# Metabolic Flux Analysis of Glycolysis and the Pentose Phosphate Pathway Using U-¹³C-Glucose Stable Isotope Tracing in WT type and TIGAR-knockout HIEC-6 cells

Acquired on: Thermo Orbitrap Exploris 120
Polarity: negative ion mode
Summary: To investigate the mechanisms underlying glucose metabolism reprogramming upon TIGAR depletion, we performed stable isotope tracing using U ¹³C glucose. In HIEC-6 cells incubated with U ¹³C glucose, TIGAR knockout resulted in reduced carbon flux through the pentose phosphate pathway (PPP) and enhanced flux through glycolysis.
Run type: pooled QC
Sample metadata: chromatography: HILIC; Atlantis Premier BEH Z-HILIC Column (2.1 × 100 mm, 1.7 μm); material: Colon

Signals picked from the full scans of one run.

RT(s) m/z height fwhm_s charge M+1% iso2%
212 235.799 2.7e4 6 - - -
213 178.859 2.1e5 6 - - -
213 177.860 2.0e5 6 - - -
213 176.859 1.3e5 5 - - -
213 242.790 1.3e5 3 - - -
213 157.908 1.2e5 4 - - -
213 226.083 1.0e5 2 - - -
213 176.895 9.6e4 3 - - -
213 196.904 9.2e4 4 - - -
213 192.912 8.9e4 3 - - -
213 174.829 8.6e4 6 - - -
213 156.912 8.5e4 14 - - -
213 382.955 8.3e4 3 - - -
213 339.913 8.1e4 3 - - -
213 242.960 6.6e4 4 - - -
213 234.802 6.6e4 2 - - -
213 316.723 5.6e4 3 - - -
213 336.913 5.4e4 4 - - -
213 228.804 4.6e4 6 - - -
213 276.987 3.7e4 5 - - -
213 320.717 3.1e4 2 - - -
213 161.936 3.1e4 4 - - -
213 214.859 2.0e5 4 - - -
213 161.022 2.0e5 3 - - -
213 332.697 1.6e5 3 - - -
213 155.911 1.3e5 4 - - -
213 218.852 1.2e5 4 - - -
213 240.793 8.7e4 3 - - -
213 230.801 7.8e4 6 - - -
213 244.787 7.3e4 3 - - -
213 231.803 6.9e4 3 - - -
213 182.835 6.7e4 2 - - -
213 216.082 6.3e4 2 - - -
213 174.839 5.9e4 3 - - -
213 184.831 5.8e4 3 - - -
213 233.800 5.0e4 3 - - -
213 264.756 2.3e4 2 - - -
214 160.935 2.4e5 4 - - -
214 160.038 2.2e5 2 - - -
214 334.694 1.5e5 3 - - -
